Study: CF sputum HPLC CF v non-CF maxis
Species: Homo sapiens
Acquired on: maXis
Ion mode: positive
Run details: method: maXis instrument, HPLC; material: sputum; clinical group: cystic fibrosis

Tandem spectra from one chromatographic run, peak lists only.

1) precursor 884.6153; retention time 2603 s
226.9557: 5; 347.0856: 3; 420.3231: 3; 453.3326: 4; 454.3340: 3;
681.1753: 3; 746.4951: 4; 809.5797: 4; 818.6116: 3; 884.6083: 100

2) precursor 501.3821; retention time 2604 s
90.9795: 1; 146.9843: 1; 158.9635: 9; 171.0086: 1; 221.2305: 1;
226.9524: 4; 355.8521: 1; 475.8448: 1; 499.3714: 1; 501.3770: 100

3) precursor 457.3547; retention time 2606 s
187.0410: 2; 188.0380: 4; 205.0571: 1; 311.1530: 2; 413.2603: 1;
415.3161: 2; 454.1610: 2; 455.1868: 5; 455.3210: 1; 457.3493: 100

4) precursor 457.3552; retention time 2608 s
187.0335: 2; 188.0351: 2; 252.8634: 1; 327.1307: 1; 391.3021: 1;
399.4576: 2; 429.2675: 1; 455.1860: 4; 455.3280: 1; 457.3494: 100

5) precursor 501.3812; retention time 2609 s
120.9628: 1; 141.0530: 1; 158.9653: 7; 221.0943: 1; 226.9536: 5;
240.0707: 1; 321.1498: 1; 497.3326: 1; 499.3684: 1; 501.3755: 100

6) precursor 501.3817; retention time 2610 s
119.0875: 2; 158.9633: 9; 159.9671: 2; 173.1314: 2; 207.0892: 2;
226.9502: 5; 227.9610: 2; 367.2798: 2; 437.2259: 2; 501.3764: 100

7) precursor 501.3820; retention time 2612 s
120.9737: 2; 144.0844: 2; 158.9631: 14; 159.0347: 2; 185.0952: 2;
226.9509: 14; 272.9169: 2; 432.3586: 2; 499.3669: 3; 501.3759: 100

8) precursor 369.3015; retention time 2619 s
106.0854: 6; 147.1266: 6; 186.1547: 7; 241.1997: 6; 369.2967: 100

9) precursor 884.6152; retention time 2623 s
184.0716: 6; 291.1992: 4; 369.1912: 3; 423.2218: 4; 453.3289: 5;
454.3374: 3; 476.1958: 3; 757.4852: 3; 817.6035: 3; 884.6071: 100

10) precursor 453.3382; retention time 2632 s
175.0360: 4; 181.1247: 4; 187.0367: 100; 188.0414: 12; 373.1638: 4;
386.2326: 4; 388.2533: 4; 403.2385: 4; 413.1842: 4; 453.3443: 4

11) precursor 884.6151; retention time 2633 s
226.9465: 7; 294.9331: 4; 356.0773: 4; 362.9397: 3; 386.2343: 3;
454.3311: 3; 758.5151: 3; 812.2240: 3; 816.5955: 4; 884.6060: 100

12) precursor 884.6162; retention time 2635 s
183.1152: 3; 226.9534: 4; 299.0545: 3; 311.2968: 3; 374.0854: 4;
429.0867: 9; 453.3308: 8; 746.5082: 5; 816.5988: 4; 884.6097: 100

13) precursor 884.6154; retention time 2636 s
226.9502: 7; 369.1975: 4; 437.1824: 5; 438.1911: 4; 454.3478: 4;
546.0731: 4; 747.5067: 6; 814.5314: 4; 816.6161: 4; 884.6093: 100

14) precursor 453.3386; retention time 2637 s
137.0583: 5; 176.0184: 5; 186.0515: 4; 187.0363: 100; 187.0699: 5;
187.0998: 4; 188.0381: 11; 193.0752: 5; 208.0575: 4; 385.2359: 13

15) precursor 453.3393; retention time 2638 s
112.0018: 4; 187.0356: 100; 188.0386: 8; 188.0802: 5; 250.0047: 5;
287.1259: 3; 371.1669: 5; 385.2373: 11

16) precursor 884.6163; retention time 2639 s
186.0760: 5; 226.9528: 7; 239.0893: 4; 430.9012: 4; 453.3287: 5;
531.3669: 4; 665.4822: 4; 746.4894: 4; 808.5847: 4; 884.6094: 100

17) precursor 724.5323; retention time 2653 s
120.9680: 24; 164.0064: 100; 184.0723: 45; 339.2892: 27; 361.2749: 50;
561.5264: 32; 583.5052: 19; 681.4838: 40; 685.4310: 24; 686.4570: 19

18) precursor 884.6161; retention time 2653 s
185.0747: 5; 226.9473: 3; 306.0329: 3; 365.1109: 3; 573.1656: 4;
746.5122: 4; 757.5723: 4; 816.5930: 4; 870.1538: 4; 884.6065: 100

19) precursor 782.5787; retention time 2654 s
146.9827: 13; 184.0730: 100; 185.0753: 4; 301.2094: 5; 362.2813: 3;
599.5073: 2; 600.5089: 5; 723.5177: 12; 724.4973: 3; 782.5707: 9

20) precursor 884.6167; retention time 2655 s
186.0920: 5; 437.1823: 6; 438.1781: 4; 504.4294: 4; 530.5140: 4;
711.5551: 4; 748.5212: 5; 757.5245: 5; 818.6091: 5; 884.6087: 100

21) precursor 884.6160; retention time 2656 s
147.0682: 4; 226.9485: 4; 239.1715: 4; 356.1774: 4; 429.0940: 6;
599.3554: 4; 605.4648: 4; 746.4823: 3; 816.5446: 4; 884.6090: 100

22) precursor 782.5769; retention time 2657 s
146.9801: 15; 184.0726: 100; 337.2750: 3; 369.1924: 2; 577.5449: 2;
599.4978: 7; 723.5042: 6; 724.4778: 4; 725.4868: 3; 782.5703: 11

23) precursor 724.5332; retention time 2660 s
120.9665: 19; 164.0071: 100; 184.0736: 17; 203.1824: 16; 361.2725: 22;
362.2787: 21; 681.4781: 27; 682.4835: 25; 685.4440: 22; 724.5224: 20

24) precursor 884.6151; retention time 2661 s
158.9722: 4; 226.9498: 3; 240.1017: 4; 546.2683: 3; 546.5488: 3;
630.3789: 3; 746.5073: 4; 818.5937: 4; 820.6355: 3; 884.6117: 100

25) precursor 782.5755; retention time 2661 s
146.9808: 12; 184.0735: 100; 185.0730: 4; 577.5133: 2; 599.5020: 5;
600.4995: 3; 723.5012: 6; 724.5151: 3; 780.6157: 3; 782.5720: 10

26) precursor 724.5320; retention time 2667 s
120.9652: 35; 164.0085: 100; 184.0735: 47; 337.2715: 14; 339.2882: 17;
361.2680: 35; 561.5251: 15; 681.4881: 30; 682.4790: 15; 685.4371: 15

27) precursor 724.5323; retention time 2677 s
145.9937: 32; 164.0079: 100; 280.2664: 18; 339.2879: 24; 361.2743: 40;
385.2379: 19; 585.5132: 18; 681.4846: 33; 682.4918: 17; 724.5276: 22

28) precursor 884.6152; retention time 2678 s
158.9019: 6; 226.9505: 9; 288.1065: 6; 327.2283: 6; 463.1929: 7;
479.1792: 6; 542.3438: 6; 818.5021: 6; 818.5786: 8; 884.6091: 100

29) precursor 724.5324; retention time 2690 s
120.9655: 28; 164.0079: 100; 226.9500: 58; 279.2685: 30; 337.2710: 20;
339.2872: 25; 361.2796: 38; 679.4703: 19; 681.4821: 20; 685.4476: 20

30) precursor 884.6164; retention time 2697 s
158.9701: 9; 211.0187: 10; 226.9464: 26; 362.9298: 15; 451.3014: 10;
599.8144: 9; 749.5446: 9; 816.5808: 9; 817.6054: 16; 884.6108: 100

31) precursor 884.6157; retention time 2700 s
158.9638: 10; 212.9729: 6; 226.9474: 20; 244.9162: 6; 341.1186: 6;
362.9263: 10; 430.9098: 12; 747.4720: 6; 798.5305: 6; 884.6065: 100

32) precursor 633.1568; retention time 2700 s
158.9633: 32; 159.9640: 4; 226.9516: 100; 227.9550: 6; 250.1807: 5;
363.1539: 4; 372.2271: 4; 413.2285: 4; 565.4533: 4; 633.1506: 48

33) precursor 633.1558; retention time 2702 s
158.9669: 15; 191.1658: 6; 226.9521: 100; 227.9539: 9; 294.9418: 7;
362.9237: 11; 363.9277: 6; 631.4535: 7; 631.5284: 8; 633.1555: 55

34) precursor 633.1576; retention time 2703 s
158.9646: 21; 226.9521: 100; 227.9564: 9; 228.9498: 4; 246.3058: 5;
353.2392: 4; 362.9309: 9; 555.1892: 4; 631.1694: 6; 633.1519: 60

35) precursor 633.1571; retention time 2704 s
158.9633: 42; 226.9514: 100; 227.9509: 8; 294.9445: 11; 327.2272: 7;
362.9289: 23; 430.9112: 7; 485.2281: 7; 631.0779: 7; 633.1509: 97

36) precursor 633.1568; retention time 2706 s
158.9630: 41; 226.9518: 100; 294.9407: 13; 295.2951: 5; 327.2321: 8;
353.2509: 6; 362.9261: 8; 497.3464: 5; 631.3846: 5; 633.1523: 87

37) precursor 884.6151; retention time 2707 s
158.9671: 7; 226.9498: 45; 226.9834: 9; 265.9725: 6; 591.1447: 6;
610.8841: 6; 756.3530: 6; 770.9839: 6; 820.4713: 6; 884.6072: 100

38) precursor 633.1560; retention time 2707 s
56.9209: 5; 158.9643: 24; 187.1051: 5; 226.9499: 100; 294.9362: 12;
362.9308: 14; 430.9163: 6; 498.2865: 6; 631.4321: 13; 633.1542: 69

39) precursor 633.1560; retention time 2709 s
158.9617: 15; 226.9505: 100; 227.9538: 4; 325.2242: 3; 362.9275: 7;
431.3133: 3; 499.2495: 4; 631.2867: 4; 631.4622: 4; 633.1511: 48

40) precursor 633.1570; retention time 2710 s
158.9651: 20; 159.9638: 6; 226.9510: 100; 227.9518: 20; 228.9564: 6;
250.1426: 7; 272.2573: 6; 294.9376: 20; 501.4423: 6; 633.1502: 84

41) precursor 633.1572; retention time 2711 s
158.9640: 21; 160.9663: 4; 167.0565: 4; 226.9521: 100; 227.9552: 8;
347.1820: 5; 362.9223: 14; 506.3699: 4; 565.2736: 4; 633.1496: 50

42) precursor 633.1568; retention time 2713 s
158.9646: 26; 176.9718: 5; 226.9518: 100; 227.9528: 10; 294.9427: 5;
315.8985: 5; 362.9250: 14; 578.3851: 5; 631.4271: 6; 633.1527: 60

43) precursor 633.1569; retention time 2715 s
158.9631: 26; 159.0045: 5; 159.9662: 5; 195.0718: 4; 226.9515: 100;
227.9583: 7; 294.9370: 6; 362.9246: 8; 591.1296: 4; 633.1483: 74

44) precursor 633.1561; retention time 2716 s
151.0712: 5; 158.9636: 30; 226.9513: 100; 227.9554: 8; 228.9489: 8;
362.9315: 8; 395.2411: 9; 430.9117: 8; 631.4411: 6; 633.1476: 66

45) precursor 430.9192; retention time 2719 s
68.9609: 10; 90.9815: 10; 123.0403: 9; 158.9638: 100; 226.9453: 31;
295.2165: 8; 311.2945: 8; 393.2975: 7; 428.3486: 6; 429.3217: 12

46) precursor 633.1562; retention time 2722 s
90.9757: 4; 158.9643: 25; 169.9132: 4; 177.1306: 4; 226.9508: 100;
227.9511: 5; 294.9425: 4; 362.9260: 11; 625.5162: 4; 633.1479: 55

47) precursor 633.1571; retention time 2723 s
158.9143: 4; 158.9640: 18; 226.9502: 100; 227.9541: 8; 267.2707: 4;
294.9422: 5; 362.9261: 15; 380.2319: 4; 623.2249: 4; 633.1490: 83

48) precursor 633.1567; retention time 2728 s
158.9628: 11; 224.0607: 3; 226.9519: 100; 227.9566: 7; 294.9411: 4;
321.2501: 4; 362.9222: 20; 430.9181: 5; 630.5785: 4; 633.1487: 93

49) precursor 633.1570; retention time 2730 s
158.9633: 10; 184.0582: 3; 223.0527: 3; 226.8786: 3; 226.9511: 84;
294.9368: 6; 362.9212: 11; 430.9150: 4; 630.4609: 3; 633.1508: 100

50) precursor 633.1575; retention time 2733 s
158.9633: 14; 226.9511: 93; 227.9511: 4; 228.9590: 3; 263.0949: 3;
362.9254: 6; 423.2797: 3; 615.5917: 3; 631.1083: 6; 633.1509: 100

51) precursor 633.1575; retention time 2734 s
158.9626: 13; 217.0837: 3; 226.9516: 62; 250.2437: 3; 333.1717: 3;
337.1025: 3; 352.2909: 3; 362.9258: 8; 629.9302: 3; 633.1512: 100

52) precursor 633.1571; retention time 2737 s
106.8631: 3; 111.1199: 3; 130.9985: 3; 158.9623: 23; 226.9523: 100;
294.9402: 6; 362.9288: 13; 362.9724: 3; 483.3604: 3; 633.1504: 84

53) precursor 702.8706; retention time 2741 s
158.9656: 15; 184.0735: 18; 226.9512: 100; 261.2559: 7; 294.9418: 11;
337.2726: 7; 339.2906: 78; 340.2881: 9; 362.9264: 23; 364.2615: 12

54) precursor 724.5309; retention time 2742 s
120.9663: 24; 158.9644: 13; 164.0083: 100; 226.9507: 60; 279.2716: 26;
339.2835: 12; 361.2706: 14; 438.3005: 11; 583.4953: 12; 681.4831: 26

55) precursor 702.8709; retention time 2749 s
158.9656: 7; 184.0725: 14; 226.9509: 100; 279.2659: 14; 294.9388: 11;
339.2898: 46; 340.2950: 11; 362.9247: 29; 364.2595: 7; 430.9182: 15

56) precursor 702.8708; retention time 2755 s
158.9631: 12; 184.0710: 17; 226.9521: 100; 294.9402: 20; 337.2762: 14;
339.2890: 65; 340.2947: 35; 341.2966: 11; 362.9265: 27; 430.9130: 14

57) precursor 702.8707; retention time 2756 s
158.9634: 26; 184.0732: 24; 226.9506: 100; 279.2662: 16; 294.9372: 10;
337.2730: 11; 339.2888: 57; 340.2968: 12; 362.9270: 27; 364.2633: 17

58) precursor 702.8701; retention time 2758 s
135.1150: 12; 158.9638: 20; 184.0742: 19; 226.9522: 100; 294.9393: 11;
337.2703: 22; 339.2891: 74; 340.2933: 17; 362.9295: 44; 364.2650: 12

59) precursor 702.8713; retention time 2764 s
158.9636: 29; 184.0721: 23; 226.9510: 100; 294.9392: 15; 337.2719: 14;
339.2886: 78; 340.2917: 17; 362.9269: 32; 364.2619: 13; 430.9128: 21

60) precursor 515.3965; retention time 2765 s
158.9652: 8; 174.9455: 6; 181.0738: 4; 195.9952: 3; 226.9584: 4;
315.2459: 3; 341.3133: 3; 381.2875: 6; 454.2717: 4; 515.3921: 100

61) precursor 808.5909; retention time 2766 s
146.9808: 74; 184.0727: 56; 226.9501: 18; 524.3063: 13; 603.5305: 15;
625.5173: 43; 626.5176: 15; 749.5061: 55; 750.5126: 24; 808.5840: 100

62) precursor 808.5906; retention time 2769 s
146.9809: 89; 184.0732: 50; 226.9528: 11; 603.5287: 10; 625.5131: 48;
626.5170: 23; 749.5128: 65; 750.5151: 30; 751.5071: 21; 808.5826: 100

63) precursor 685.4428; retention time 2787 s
226.9536: 35; 234.1406: 8; 265.9559: 9; 333.3050: 8; 521.2448: 8;
581.7698: 9; 617.5093: 13; 618.5140: 11; 683.5214: 11; 685.4380: 100

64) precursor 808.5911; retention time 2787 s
146.9812: 89; 184.0726: 47; 226.9514: 12; 265.9643: 14; 337.2685: 12;
625.5118: 37; 626.5198: 28; 749.5080: 78; 750.5148: 26; 808.5833: 100

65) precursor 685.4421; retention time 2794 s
158.9638: 8; 226.9572: 23; 289.1439: 8; 309.2348: 9; 327.2396: 9;
362.9218: 14; 399.2760: 11; 617.5104: 29; 618.5084: 22; 685.4327: 100

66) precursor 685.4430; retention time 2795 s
123.1000: 7; 226.9521: 27; 279.1639: 7; 329.2352: 6; 405.3055: 7;
537.6002: 7; 617.5130: 26; 618.5085: 13; 640.4178: 6; 685.4442: 100

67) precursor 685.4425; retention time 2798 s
226.9514: 12; 323.1559: 8; 342.9093: 10; 346.1975: 6; 463.8586: 8;
469.9221: 8; 473.9518: 7; 617.5199: 16; 618.5363: 10; 685.4375: 100

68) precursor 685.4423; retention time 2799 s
95.0849: 6; 146.9805: 8; 158.9661: 8; 226.7949: 6; 226.9498: 15;
264.2731: 6; 615.5715: 6; 617.5118: 17; 618.5140: 10; 685.4345: 100

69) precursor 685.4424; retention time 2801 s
158.9639: 8; 223.0826: 6; 226.9533: 21; 242.9262: 6; 362.9361: 10;
551.3451: 8; 617.5092: 18; 618.1690: 7; 618.5145: 11; 685.4344: 100

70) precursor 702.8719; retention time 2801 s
158.9633: 8; 184.0728: 15; 226.9520: 100; 294.9388: 15; 337.2721: 20;
339.2894: 56; 340.2917: 10; 362.9249: 41; 364.2598: 14; 430.9171: 9

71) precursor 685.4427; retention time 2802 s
146.9810: 5; 174.9412: 5; 226.9509: 27; 249.1124: 5; 280.2607: 5;
343.0821: 5; 617.5115: 8; 618.5170: 7; 619.5218: 7; 685.4367: 100

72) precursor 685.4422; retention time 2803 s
158.9634: 6; 164.0108: 6; 226.9497: 12; 413.1674: 6; 617.5138: 20;
618.5184: 9; 619.4246: 6; 675.5203: 6; 683.2884: 7; 685.4390: 100

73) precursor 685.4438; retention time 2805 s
129.9876: 4; 158.9571: 4; 164.0124: 4; 226.9489: 7; 362.9240: 4;
400.9935: 4; 414.2108: 3; 617.5093: 16; 618.5200: 4; 685.4376: 100

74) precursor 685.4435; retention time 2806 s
146.9763: 5; 177.1700: 4; 214.1172: 4; 226.9512: 11; 279.2262: 4;
327.2243: 5; 469.9080: 4; 617.5081: 10; 683.5164: 8; 685.4346: 100

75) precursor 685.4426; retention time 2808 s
121.0196: 4; 164.0072: 5; 226.9521: 25; 265.9593: 4; 615.4934: 6;
617.3359: 6; 617.5084: 9; 618.5007: 5; 619.5198: 4; 685.4339: 100

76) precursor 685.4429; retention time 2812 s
158.9720: 2; 226.9505: 5; 317.1505: 3; 415.2714: 3; 571.4725: 2;
589.3910: 3; 617.5214: 13; 618.5151: 4; 683.5158: 2; 685.4347: 100

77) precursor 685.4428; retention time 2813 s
98.1057: 3; 158.9651: 5; 174.9440: 3; 226.9542: 7; 325.3002: 3;
537.4846: 3; 617.5075: 8; 618.5182: 3; 682.3749: 3; 685.4347: 100

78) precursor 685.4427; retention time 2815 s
194.9973: 2; 226.9512: 7; 362.9278: 3; 409.2654: 2; 450.2720: 2;
601.1208: 2; 617.5110: 3; 618.5167: 5; 683.3517: 3; 685.4345: 100

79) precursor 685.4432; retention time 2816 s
158.9603: 2; 158.9874: 2; 184.0773: 2; 226.9475: 8; 242.9302: 2;
391.3072: 2; 617.5096: 5; 619.5214: 3; 674.7466: 2; 685.4378: 100

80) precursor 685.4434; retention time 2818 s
153.0502: 1; 226.9508: 5; 277.6979: 1; 557.2957: 2; 617.5167: 5;
618.5092: 7; 619.5226: 2; 641.6064: 1; 681.5351: 1; 685.4359: 100

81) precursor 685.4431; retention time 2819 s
95.0850: 1; 226.9523: 2; 287.1932: 2; 362.9294: 2; 383.2047: 1;
430.9156: 1; 617.5099: 7; 618.5129: 3; 619.5255: 3; 685.4365: 100

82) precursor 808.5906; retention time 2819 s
146.9821: 57; 184.0740: 81; 226.9518: 31; 362.9268: 20; 603.5336: 17;
625.5139: 41; 626.5214: 26; 749.5120: 54; 750.5096: 30; 808.5840: 100

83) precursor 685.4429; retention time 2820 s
146.9772: 1; 158.9657: 1; 226.9524: 3; 258.9002: 1; 359.2546: 1;
617.5119: 4; 618.5088: 4; 619.5188: 2; 682.2089: 1; 685.4362: 100

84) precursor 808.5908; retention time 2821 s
146.9821: 49; 184.0747: 52; 226.9502: 24; 430.9197: 15; 603.5289: 17;
625.5167: 58; 626.5256: 18; 749.5067: 72; 750.5071: 35; 808.5822: 100

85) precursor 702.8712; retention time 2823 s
158.9640: 9; 184.0728: 15; 226.9510: 100; 294.9379: 11; 337.2737: 17;
339.2899: 51; 340.2952: 14; 362.9257: 27; 364.2639: 14; 430.9137: 13

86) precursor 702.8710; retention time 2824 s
184.0723: 13; 226.9505: 54; 337.2713: 19; 339.2871: 100; 340.2908: 34;
362.9261: 67; 364.2590: 45; 430.9157: 59; 498.8992: 16; 561.5267: 13

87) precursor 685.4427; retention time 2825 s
226.9517: 3; 353.1008: 1; 362.9252: 1; 469.3099: 1; 617.5104: 2;
618.5081: 1; 661.4977: 1; 669.7664: 1; 671.3211: 1; 685.4355: 100

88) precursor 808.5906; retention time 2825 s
146.9823: 78; 158.9618: 26; 184.0739: 38; 226.9503: 36; 401.9378: 16;
603.5293: 27; 625.5157: 36; 749.5102: 60; 750.5128: 24; 808.5859: 100

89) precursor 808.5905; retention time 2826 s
146.9812: 79; 184.0729: 43; 226.9552: 18; 265.9575: 17; 625.5201: 66;
626.5071: 16; 749.5125: 75; 750.5159: 17; 751.5178: 16; 808.5852: 100

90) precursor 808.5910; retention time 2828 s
146.9822: 62; 184.0722: 33; 226.9509: 28; 337.2725: 13; 430.9119: 13;
625.5117: 40; 626.5192: 14; 749.5108: 44; 751.5104: 14; 808.5836: 100

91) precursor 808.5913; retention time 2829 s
146.9813: 88; 184.0730: 74; 226.9517: 20; 603.5314: 17; 625.5118: 34;
626.5118: 23; 749.5056: 54; 750.5117: 29; 751.5152: 12; 808.5844: 100

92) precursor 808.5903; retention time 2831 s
146.9820: 64; 184.0733: 81; 226.9522: 32; 362.9246: 19; 430.9102: 13;
625.5179: 52; 627.5292: 12; 749.5078: 44; 750.5031: 23; 808.5853: 100

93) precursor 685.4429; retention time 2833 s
226.9504: 1; 617.5151: 1; 618.5210: 1; 685.4349: 100

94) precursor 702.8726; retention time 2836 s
158.9626: 9; 184.0728: 23; 226.9515: 100; 294.9407: 21; 337.2700: 22;
339.2884: 65; 340.2924: 12; 362.9267: 24; 364.2602: 27; 561.5220: 9

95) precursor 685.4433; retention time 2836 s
158.9595: 1; 226.9510: 2; 362.9266: 1; 466.2227: 1; 615.1321: 1;
617.5171: 2; 618.5106: 1; 681.5440: 1; 683.4676: 1; 685.4365: 100

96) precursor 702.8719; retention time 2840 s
158.9638: 11; 184.0713: 11; 226.9508: 100; 294.9385: 14; 337.2737: 18;
339.2899: 39; 340.2903: 19; 362.9247: 21; 364.2631: 14; 430.9152: 16

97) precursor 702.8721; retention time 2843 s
158.9618: 11; 184.0726: 13; 226.9506: 100; 294.9349: 10; 337.2771: 18;
339.2881: 41; 340.2941: 11; 362.9247: 26; 364.2554: 13; 430.9160: 8

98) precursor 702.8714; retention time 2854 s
158.9626: 10; 184.0754: 11; 226.9521: 100; 227.9554: 7; 294.9389: 9;
337.2720: 15; 339.2890: 58; 340.2910: 14; 362.9270: 29; 364.2632: 6

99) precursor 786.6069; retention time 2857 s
122.0955: 11; 123.0925: 5; 124.9980: 3; 184.0736: 100; 185.0776: 10;
186.0749: 4; 226.9467: 7; 452.3093: 2; 784.1879: 2; 786.5976: 3

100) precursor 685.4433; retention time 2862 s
158.9652: 1; 226.9533: 1; 685.4365: 100

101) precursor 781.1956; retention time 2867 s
122.0961: 23; 123.0923: 13; 146.9804: 14; 164.0084: 12; 184.0738: 100;
226.9498: 13; 362.2662: 11; 644.5143: 11; 714.5667: 12; 781.1893: 67

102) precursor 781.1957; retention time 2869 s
107.0715: 15; 122.0961: 20; 146.9833: 11; 164.0108: 13; 184.0731: 100;
226.9502: 20; 361.2663: 13; 714.5341: 20; 723.5155: 14; 781.1854: 88

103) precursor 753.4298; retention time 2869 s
164.0072: 30; 171.1247: 11; 226.9523: 22; 269.2246: 12; 359.2619: 21;
361.2736: 33; 362.2783: 12; 685.4352: 100; 686.4399: 42; 687.4492: 13

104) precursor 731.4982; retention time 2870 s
184.0744: 63; 226.9528: 16; 339.2901: 28; 551.3293: 16; 607.3912: 11;
664.4645: 15; 665.5569: 12; 686.4362: 74; 687.4395: 100; 688.4431: 26

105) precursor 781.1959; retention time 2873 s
122.0961: 64; 123.0914: 18; 184.0739: 100; 203.1782: 15; 226.9502: 34;
337.2691: 26; 361.2732: 14; 389.2999: 17; 452.2997: 22; 781.1913: 88

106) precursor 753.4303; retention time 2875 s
164.0090: 33; 184.0700: 15; 226.9520: 41; 337.2697: 17; 361.2696: 56;
685.4351: 100; 686.4347: 56; 687.4344: 22; 750.5424: 27; 751.5579: 18

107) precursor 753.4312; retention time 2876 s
164.0077: 34; 226.9518: 43; 359.2623: 53; 360.2583: 16; 361.2750: 38;
362.2763: 20; 611.5350: 24; 685.4389: 100; 686.4352: 82; 751.5381: 21

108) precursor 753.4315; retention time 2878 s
123.1176: 11; 164.0061: 30; 203.1810: 12; 226.9506: 11; 359.2570: 14;
361.2711: 47; 362.9278: 11; 392.2934: 16; 685.4386: 100; 686.4402: 33

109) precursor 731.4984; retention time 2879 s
146.9819: 23; 184.0748: 69; 226.9492: 25; 339.2886: 33; 340.2913: 28;
586.5215: 17; 686.4357: 79; 687.4450: 100; 688.4435: 22; 689.4406: 19

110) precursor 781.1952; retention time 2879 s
122.0956: 30; 123.0965: 16; 146.9821: 28; 184.0720: 100; 226.9529: 15;
362.2730: 14; 387.2940: 12; 430.9219: 12; 723.4871: 18; 781.1877: 77

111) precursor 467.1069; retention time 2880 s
129.9807: 6; 142.9436: 7; 158.9650: 6; 159.9663: 7; 226.9524: 10;
244.2554: 6; 361.0284: 7; 467.1014: 100

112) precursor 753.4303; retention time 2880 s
146.9809: 12; 164.0063: 15; 226.9513: 17; 359.2617: 10; 361.2690: 35;
392.2964: 12; 430.9189: 10; 685.4336: 100; 686.4402: 36; 687.4354: 12

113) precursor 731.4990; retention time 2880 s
146.9841: 9; 184.0739: 65; 337.2775: 28; 339.2899: 28; 362.9279: 13;
665.5632: 12; 686.4390: 71; 687.4398: 100; 688.4457: 17; 688.4546: 28

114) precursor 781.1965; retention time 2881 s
122.0969: 68; 123.0927: 20; 124.0867: 18; 146.9799: 17; 184.0733: 100;
226.9509: 32; 387.2895: 17; 452.3084: 25; 452.8084: 18; 781.1937: 75

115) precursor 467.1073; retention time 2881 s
129.9886: 43; 158.9648: 100; 197.9761: 38; 207.0319: 36; 226.2531: 45;
226.9499: 34; 358.0754: 36; 388.3074: 49; 399.1824: 91

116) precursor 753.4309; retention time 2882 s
164.0057: 15; 226.9503: 25; 307.2992: 14; 337.2759: 15; 359.2540: 30;
361.2736: 44; 685.4351: 100; 686.4365: 43; 687.4381: 18; 750.5533: 13

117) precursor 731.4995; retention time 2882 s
184.0738: 79; 226.9526: 16; 337.2754: 18; 338.2766: 12; 339.2844: 14;
664.4627: 13; 686.4374: 71; 687.4373: 100; 688.4421: 26; 689.4390: 19

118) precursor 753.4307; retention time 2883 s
164.0074: 30; 226.9501: 25; 359.2586: 13; 361.2714: 39; 362.2712: 18;
430.9099: 10; 611.5436: 15; 685.4303: 100; 686.4380: 52; 751.5410: 13
